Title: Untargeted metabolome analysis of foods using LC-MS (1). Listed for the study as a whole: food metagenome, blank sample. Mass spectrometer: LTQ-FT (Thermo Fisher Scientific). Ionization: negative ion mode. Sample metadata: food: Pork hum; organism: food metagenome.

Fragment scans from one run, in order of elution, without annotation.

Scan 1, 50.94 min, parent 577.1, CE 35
<167.0, 88> <193.0, 324> <207.2, 46> <215.0, 70> <217.1, 94>
<218.0, 44> <235.1, 161> <261.1, 336> <271.2, 48> <278.9, 98>
<323.2, 56> <338.9, 54> <365.0, 103> <366.2, 63> <383.0, 567>
<384.0, 43> <401.0, 71> <409.1, 890> <410.0, 143> <433.3, 162>
<473.1, 62> <475.2, 87> <516.9, 1000> <517.9, 298> <542.2, 46>
<559.5, 73> <560.4, 63> <568.4, 53>

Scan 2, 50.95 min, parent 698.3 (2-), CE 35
<606.5, 70> <615.3, 24> <624.4, 39> <645.1, 101> <653.6, 73>
<654.5, 658> <674.2, 47> <675.3, 1000> <676.5, 23> <679.6, 45>
<1231.5, 22> <1291.6, 94> <1349.5, 51> <1351.6, 975>

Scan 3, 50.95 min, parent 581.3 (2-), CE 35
<558.4, 1000> <560.5, 21>

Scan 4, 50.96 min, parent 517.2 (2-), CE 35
<309.4, 477> <310.3, 231> <345.5, 265> <354.3, 179> <413.3, 454>
<414.5, 277> <444.4, 390> <445.4, 180> <486.4, 420> <487.5, 347>
<508.5, 1000> <509.4, 415> <533.4, 840> <534.4, 292> <535.4, 645>
<536.5, 191> <551.4, 466> <552.3, 229> <553.4, 480> <633.4, 262>
<647.6, 268> <649.5, 265> <665.4, 286> <667.5, 179> <709.4, 914>
<710.4, 452> <711.4, 928> <712.4, 269>

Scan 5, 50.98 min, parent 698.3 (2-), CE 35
<606.3, 35> <615.3, 21> <624.5, 23> <645.3, 135> <654.4, 567>
<674.7, 73> <675.4, 1000> <677.4, 21> <1231.4, 44> <1291.5, 119>
<1351.6, 858>

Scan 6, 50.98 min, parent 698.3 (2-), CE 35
<606.4, 29> <615.5, 35> <645.3, 149> <654.5, 565> <675.3, 1000>
<676.0, 160> <1231.8, 29> <1291.6, 64> <1292.6, 29> <1351.6, 788>
<1352.6, 192>

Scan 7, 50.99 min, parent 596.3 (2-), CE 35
<552.5, 23> <573.4, 1000>

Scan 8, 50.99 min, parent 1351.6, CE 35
<587.5, 44> <749.6, 39> <791.4, 25> <817.5, 29> <835.4, 53>
<877.5, 84> <881.6, 39> <907.5, 20> <925.6, 98> <949.4, 120>
<967.6, 199> <985.7, 21> <991.5, 34> <1007.6, 27> <1009.6, 46>
<1025.5, 114> <1043.7, 179> <1169.5, 28> <1187.5, 357> <1189.7, 77>
<1205.5, 938> <1223.7, 22> <1247.6, 376> <1291.5, 511> <1309.5, 1000>
<1332.9, 26> <1333.6, 181>

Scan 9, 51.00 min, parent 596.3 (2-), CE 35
<573.4, 1000>

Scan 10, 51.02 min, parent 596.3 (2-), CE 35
<573.3, 1000>

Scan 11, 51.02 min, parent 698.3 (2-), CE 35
<615.3, 22> <624.4, 20> <645.4, 114> <654.3, 613> <675.2, 1000>
<1231.5, 33> <1291.7, 88> <1351.6, 871>

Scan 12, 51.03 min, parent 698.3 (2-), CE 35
<606.5, 36> <615.4, 35> <624.4, 51> <645.3, 110> <654.4, 734>
<675.4, 1000> <1231.6, 26> <1291.6, 109> <1292.7, 24> <1351.6, 735>
<1352.7, 195>

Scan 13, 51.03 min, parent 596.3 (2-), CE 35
<573.4, 1000>

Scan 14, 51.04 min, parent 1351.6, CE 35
<541.4, 32> <587.5, 28> <605.3, 26> <673.6, 26> <731.4, 24>
<749.5, 43> <791.6, 57> <835.6, 92> <877.6, 71> <881.4, 49>
<925.4, 71> <949.4, 160> <967.4, 226> <985.5, 33> <991.3, 34>
<1009.8, 30> <1025.6, 96> <1043.6, 185> <1147.6, 43> <1187.6, 382>
<1189.5, 65> <1205.6, 1000> <1247.6, 497> <1249.5, 28> <1273.5, 22>
<1291.5, 737> <1309.6, 971> <1333.6, 228>

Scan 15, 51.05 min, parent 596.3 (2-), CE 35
<573.3, 1000>

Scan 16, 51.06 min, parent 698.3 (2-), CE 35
<615.5, 33> <624.3, 31> <645.2, 92> <654.4, 713> <675.4, 1000>
<1231.7, 23> <1291.5, 99> <1292.6, 23> <1351.6, 750> <1352.7, 178>

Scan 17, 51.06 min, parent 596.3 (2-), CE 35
<573.3, 1000>

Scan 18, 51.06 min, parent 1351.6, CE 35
<587.6, 24> <673.3, 28> <713.2, 21> <719.4, 33> <749.5, 60>
<835.6, 67> <877.5, 53> <881.5, 61> <907.5, 31> <925.5, 77>
<949.4, 85> <967.5, 180> <991.4, 41> <1009.6, 54> <1025.5, 133>
<1043.6, 131> <1085.3, 22> <1147.4, 21> <1187.5, 399> <1189.7, 45>
<1205.5, 842> <1223.5, 45> <1247.6, 365> <1249.7, 40> <1273.6, 37>
<1291.5, 580> <1309.6, 1000> <1333.4, 209>

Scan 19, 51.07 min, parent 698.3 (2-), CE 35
<615.5, 45> <624.5, 31> <645.3, 83> <646.0, 21> <654.5, 553>
<675.4, 1000> <1291.6, 59> <1292.7, 46> <1351.6, 554> <1352.6, 216>

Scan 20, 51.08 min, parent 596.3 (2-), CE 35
<573.5, 1000>

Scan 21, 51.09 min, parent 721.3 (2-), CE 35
<255.3, 51> <269.3, 30> <391.4, 114> <523.3, 29> <568.9, 64>
<574.0, 35> <623.1, 33> <654.8, 47> <661.4, 64> <663.1, 30>
<675.3, 86> <676.8, 102> <681.1, 28> <690.1, 44> <691.0, 52>
<697.8, 170> <698.8, 120> <699.5, 29> <702.8, 93> <703.8, 30>
<711.4, 35> <819.9, 73> <893.9, 32> <910.5, 30> <1162.9, 30>
<1351.7, 396> <1352.5, 1000> <1353.3, 47>

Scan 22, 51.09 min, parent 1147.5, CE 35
<473.5, 161> <541.5, 46> <569.7, 64> <587.5, 133> <605.3, 256>
<631.6, 79> <687.5, 42> <719.4, 161> <749.4, 72> <763.5, 290>
<767.4, 102> <809.5, 84> <835.5, 70> <849.5, 81> <881.7, 227>
<899.5, 86> <907.5, 74> <925.6, 539> <943.8, 134> <967.5, 1000>
<985.5, 72> <1025.5, 115> <1043.5, 252> <1061.3, 79> <1072.9, 41>
<1087.6, 167> <1105.5, 190> <1129.2, 153>

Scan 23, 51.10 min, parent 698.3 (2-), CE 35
<615.6, 27> <624.7, 26> <645.5, 105> <654.5, 640> <675.4, 1000>
<1291.6, 60> <1292.7, 29> <1351.6, 549> <1352.7, 276>

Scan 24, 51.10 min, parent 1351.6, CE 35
<673.5, 39> <749.4, 50> <791.5, 35> <835.4, 84> <877.5, 87>
<925.5, 73> <949.5, 104> <950.4, 40> <967.4, 194> <968.5, 46>
<991.4, 68> <1009.5, 57> <1025.5, 115> <1043.5, 138> <1044.6, 52>
<1187.5, 365> <1188.6, 91> <1189.6, 61> <1205.5, 922> <1206.6, 205>
<1247.6, 449> <1248.6, 149> <1291.6, 547> <1292.6, 146> <1309.6, 1000>
<1310.6, 273> <1333.5, 208> <1334.6, 51>

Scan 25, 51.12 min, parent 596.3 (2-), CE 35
<573.5, 1000>

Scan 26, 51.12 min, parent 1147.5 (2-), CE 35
<473.5, 88> <587.5, 118> <605.4, 228> <631.4, 82> <687.4, 56>
<701.4, 33> <719.4, 200> <737.6, 51> <749.4, 69> <763.5, 370>
<767.5, 95> <785.5, 34> <809.2, 34> <835.5, 57> <849.6, 41>
<881.5, 315> <891.5, 45> <899.6, 94> <907.5, 80> <925.5, 665>
<943.6, 104> <967.5, 1000> <985.6, 75> <1043.6, 323> <1087.4, 127>
<1105.7, 157> <1116.8, 42> <1129.4, 74>

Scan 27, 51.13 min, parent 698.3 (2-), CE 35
<606.7, 29> <615.3, 32> <615.9, 26> <624.5, 27> <645.5, 106>
<654.6, 640> <675.4, 1000> <1231.7, 23> <1291.6, 61> <1292.7, 49>
<1351.6, 548> <1352.6, 376>

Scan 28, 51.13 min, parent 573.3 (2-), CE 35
<471.4, 340> <492.4, 47> <504.4, 45> <519.4, 22> <543.4, 531>
<552.4, 1000> <811.5, 84> <925.5, 52> <943.5, 110> <1087.5, 81>

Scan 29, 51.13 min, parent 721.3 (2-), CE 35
<255.3, 99> <322.7, 44> <329.1, 54> <374.3, 75> <416.5, 46>
<465.3, 56> <524.4, 58> <558.1, 60> <561.1, 95> <588.5, 72>
<613.5, 65> <625.8, 100> <635.5, 55> <644.4, 67> <649.4, 66>
<676.4, 75> <684.8, 126> <690.4, 123> <699.3, 64> <702.5, 132>
<711.7, 112> <1037.5, 42> <1183.8, 47> <1213.2, 41> <1351.6, 395>
<1352.7, 1000> <1353.8, 166> <1407.5, 45>

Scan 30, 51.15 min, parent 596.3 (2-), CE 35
<573.5, 1000>

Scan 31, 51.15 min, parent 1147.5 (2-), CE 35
<555.4, 53> <587.5, 108> <605.5, 208> <631.5, 91> <673.4, 51>
<719.5, 213> <737.5, 69> <749.4, 70> <763.4, 331> <767.5, 123>
<835.6, 38> <849.4, 102> <863.4, 78> <881.5, 236> <891.5, 28>
<899.5, 126> <907.4, 29> <923.6, 29> <925.5, 528> <943.5, 35>
<949.6, 28> <967.5, 1000> <985.5, 55> <1043.6, 227> <1061.5, 85>
<1087.5, 119> <1105.5, 157> <1129.4, 40>

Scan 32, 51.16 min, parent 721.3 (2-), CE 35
<255.3, 130> <288.2, 25> <291.2, 35> <296.2, 28> <329.3, 83>
<341.1, 42> <343.3, 28> <344.0, 22> <391.2, 55> <409.4, 21>
<474.7, 23> <599.4, 25> <604.2, 32> <661.1, 40> <675.2, 76>
<676.4, 101> <680.9, 89> <690.5, 105> <697.9, 76> <699.5, 63>
<702.3, 116> <703.4, 117> <712.6, 51> <792.6, 24> <1322.0, 23>
<1333.5, 31> <1351.6, 291> <1352.6, 1000>

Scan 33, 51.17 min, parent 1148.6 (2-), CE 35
<473.4, 139> <587.4, 169> <605.5, 206> <606.4, 75> <631.6, 104>
<632.4, 83> <719.6, 250> <749.5, 161> <750.5, 72> <763.4, 357>
<767.6, 130> <849.6, 86> <881.6, 167> <882.5, 181> <899.4, 132>
<900.6, 119> <924.8, 94> <925.5, 612> <926.6, 188> <943.7, 115>
<967.5, 1000> <968.4, 461> <1043.5, 338> <1044.8, 135> <1061.6, 89>
<1087.5, 170> <1105.6, 235> <1106.7, 84>

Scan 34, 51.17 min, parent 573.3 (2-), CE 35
<471.4, 354> <492.4, 46> <504.5, 40> <543.4, 505> <552.4, 1000>
<811.5, 64> <925.7, 40> <943.5, 103> <1087.6, 115>

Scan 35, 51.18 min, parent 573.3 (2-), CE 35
<453.5, 26> <471.4, 376> <492.4, 42> <504.5, 36> <519.3, 32>
<543.4, 496> <544.0, 80> <552.5, 1000> <811.4, 98> <925.5, 58>
<943.4, 119> <944.6, 22> <1087.6, 100> <1088.6, 38>

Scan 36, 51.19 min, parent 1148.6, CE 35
<473.3, 69> <587.3, 134> <605.5, 172> <631.4, 82> <632.4, 65>
<687.5, 63> <719.4, 282> <749.6, 81> <763.5, 316> <767.4, 134>
<809.7, 89> <835.3, 67> <849.1, 101> <863.2, 68> <881.5, 304>
<882.5, 172> <899.4, 175> <925.5, 637> <926.5, 254> <967.6, 1000>
<968.5, 483> <1025.6, 60> <1043.6, 237> <1044.7, 216> <1061.3, 69>
<1087.6, 134> <1105.6, 252> <1106.6, 70>

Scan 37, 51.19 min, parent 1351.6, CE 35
<791.6, 44> <835.6, 104> <877.4, 55> <881.6, 49> <925.6, 64>
<949.4, 169> <967.4, 163> <968.5, 50> <991.4, 44> <1009.6, 44>
<1025.5, 97> <1043.6, 137> <1044.6, 43> <1187.5, 400> <1188.5, 118>
<1189.7, 66> <1205.5, 815> <1206.6, 266> <1247.5, 321> <1248.5, 147>
<1273.4, 38> <1289.3, 51> <1291.5, 564> <1292.7, 178> <1309.5, 1000>
<1310.7, 356> <1333.5, 210> <1334.6, 83>

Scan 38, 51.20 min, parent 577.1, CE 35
<167.1, 50> <171.1, 37> <175.1, 21> <189.2, 22> <193.0, 363>
<207.1, 30> <214.7, 30> <217.1, 115> <233.0, 43> <235.1, 218>
<261.2, 223> <279.0, 150> <305.3, 48> <323.1, 45> <339.1, 66>
<341.2, 47> <349.2, 47> <365.1, 162> <383.0, 623> <401.1, 165>
<409.1, 1000> <433.2, 39> <472.7, 48> <473.4, 37> <515.2, 25>
<517.0, 1000> <558.6, 56> <559.4, 49>

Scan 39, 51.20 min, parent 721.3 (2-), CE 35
<243.1, 104> <272.1, 107> <329.4, 186> <478.4, 214> <479.5, 96>
<483.6, 131> <495.3, 117> <562.3, 104> <574.7, 181> <579.0, 208>
<601.6, 97> <612.6, 95> <631.1, 225> <635.1, 148> <645.5, 107>
<660.3, 118> <675.6, 141> <677.2, 124> <680.1, 93> <690.5, 262>
<699.8, 246> <701.1, 237> <703.1, 245> <704.3, 394> <705.3, 160>
<1352.6, 892> <1353.6, 1000> <1354.6, 123>

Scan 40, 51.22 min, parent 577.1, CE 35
<167.1, 80> <174.9, 23> <177.9, 20> <193.0, 284> <202.1, 31>
<207.1, 50> <215.0, 49> <217.1, 65> <233.1, 42> <235.2, 155>
<261.1, 170> <279.0, 80> <305.0, 22> <323.1, 106> <339.0, 112>
<341.0, 62> <349.1, 59> <365.1, 104> <383.0, 565> <401.2, 134>
<409.0, 831> <433.2, 39> <473.0, 51> <475.1, 26> <516.9, 1000>
<531.4, 33> <541.2, 21> <555.3, 37>

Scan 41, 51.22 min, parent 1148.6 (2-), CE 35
<473.6, 80> <541.7, 94> <587.5, 143> <605.5, 207> <631.6, 71>
<687.2, 92> <719.5, 200> <749.5, 94> <763.6, 326> <764.6, 151>
<767.6, 105> <809.4, 63> <849.4, 95> <850.6, 101> <881.5, 248>
<899.6, 95> <900.5, 62> <907.6, 91> <925.5, 421> <926.5, 280>
<967.6, 1000> <968.5, 393> <986.6, 93> <1043.4, 368> <1044.6, 115>
<1062.6, 75> <1087.7, 117> <1105.7, 195>

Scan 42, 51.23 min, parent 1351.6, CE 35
<673.5, 52> <749.6, 42> <791.5, 39> <835.5, 108> <877.5, 126>
<881.6, 37> <925.5, 80> <949.5, 147> <967.6, 199> <991.5, 67>
<1009.6, 65> <1025.7, 108> <1043.5, 147> <1187.5, 409> <1188.6, 81>
<1189.5, 49> <1205.6, 976> <1206.5, 168> <1223.7, 38> <1247.5, 390>
<1248.5, 110> <1289.5, 44> <1291.6, 549> <1292.8, 106> <1309.6, 1000>
<1310.6, 220> <1333.5, 226> <1334.5, 39>

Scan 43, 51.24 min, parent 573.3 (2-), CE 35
<471.5, 378> <492.5, 37> <504.3, 21> <519.4, 28> <543.5, 534>
<552.5, 1000> <811.5, 72> <925.5, 31> <943.5, 91> <944.5, 29>
<1087.6, 79> <1088.6, 32>

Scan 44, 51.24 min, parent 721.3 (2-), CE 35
<255.4, 235> <329.4, 387> <391.2, 164> <409.3, 346> <415.3, 203>
<427.3, 175> <465.1, 326> <495.5, 616> <527.5, 386> <531.4, 131>
<549.4, 214> <575.5, 200> <577.3, 141> <593.0, 283> <612.1, 169>
<631.1, 143> <649.4, 348> <675.1, 744> <677.5, 463> <678.3, 134>
<703.4, 216> <704.6, 376> <705.5, 413> <706.7, 212> <712.5, 461>
<1263.7, 203> <1353.1, 699> <1353.8, 1000>

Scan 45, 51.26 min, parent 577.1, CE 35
<167.1, 69> <175.1, 30> <193.1, 286> <202.2, 30> <207.2, 50>
<214.9, 50> <217.1, 52> <233.1, 41> <235.2, 206> <261.0, 210>
<271.3, 21> <279.1, 100> <305.2, 35> <323.2, 143> <339.0, 74>
<341.0, 69> <349.1, 28> <364.9, 96> <383.0, 507> <401.1, 111>
<409.0, 740> <433.1, 73> <473.0, 46> <517.0, 1000> <533.3, 26>
<558.7, 29>

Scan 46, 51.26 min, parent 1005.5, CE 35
<425.4, 314> <441.3, 297> <442.2, 287> <477.6, 188> <498.6, 549>
<559.0, 167> <673.5, 600> <744.1, 186> <799.4, 520> <810.5, 324>
<851.1, 255> <854.1, 873> <860.1, 619> <861.1, 226> <866.2, 365>
<867.3, 495> <871.4, 387> <875.3, 203> <876.0, 333> <908.0, 164>
<926.3, 139> <932.7, 161> <937.8, 1000> <948.0, 220> <981.7, 160>
<983.0, 143> <987.1, 568> <987.9, 464>

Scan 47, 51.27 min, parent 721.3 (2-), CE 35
<320.4, 194> <357.2, 163> <409.3, 197> <410.5, 162> <465.2, 423>
<466.0, 247> <466.7, 361> <483.4, 212> <495.3, 475> <548.6, 151>
<574.2, 170> <592.4, 393> <603.0, 297> <647.2, 187> <661.1, 163>
<674.6, 351> <675.4, 490> <677.4, 540> <678.3, 242> <683.6, 168>
<686.3, 211> <703.5, 740> <704.2, 379> <705.6, 222> <1180.7, 246>
<1323.8, 219> <1352.9, 829> <1353.6, 1000>

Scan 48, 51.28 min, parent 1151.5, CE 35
<472.5, 244> <553.5, 308> <633.6, 465> <722.4, 251> <752.6, 342>
<763.6, 217> <764.5, 302> <767.6, 217> <791.5, 229> <822.8, 246>
<848.6, 333> <883.5, 294> <884.6, 272> <896.5, 213> <927.0, 326>
<928.4, 615> <970.5, 1000> <989.3, 234> <1036.7, 254> <1046.7, 353>
<1051.0, 680> <1067.5, 422> <1085.1, 323> <1090.5, 489> <1106.4, 517>
<1107.5, 623> <1125.2, 187> <1132.7, 459>

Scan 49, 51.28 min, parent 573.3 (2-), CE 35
<471.5, 369> <492.5, 41> <504.6, 33> <543.6, 523> <544.4, 28>
<552.6, 1000> <553.4, 28> <811.5, 48> <812.6, 45> <926.6, 23>
<943.6, 73> <944.5, 59> <1087.5, 99> <1088.6, 65>

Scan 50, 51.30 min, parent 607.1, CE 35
<175.1, 123> <193.1, 293> <197.0, 429> <217.1, 134> <233.2, 141>
<237.1, 105> <249.0, 90> <261.0, 532> <265.1, 786> <305.1, 104>
<309.0, 433> <349.0, 175> <353.0, 210> <365.1, 287> <369.0, 145>
<371.2, 193> <408.5, 206> <409.1, 605> <413.0, 828> <431.0, 459>
<503.0, 148> <543.5, 102> <546.9, 1000> <571.4, 88> <573.6, 124>
<584.2, 162> <586.4, 92> <588.4, 138>

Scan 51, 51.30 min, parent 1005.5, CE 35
<551.4, 199> <646.0, 115> <651.1, 145> <667.5, 56> <673.9, 418>
<711.2, 106> <764.8, 191> <793.5, 183> <854.1, 393> <859.3, 201>
<860.5, 984> <866.6, 236> <869.5, 304> <875.5, 372> <876.3, 75>
<888.2, 196> <903.5, 57> <939.1, 164> <943.8, 155> <957.3, 90>
<961.3, 130> <968.9, 184> <971.2, 113> <974.2, 293> <983.1, 1000>
<986.2, 178> <987.5, 687> <990.6, 160>
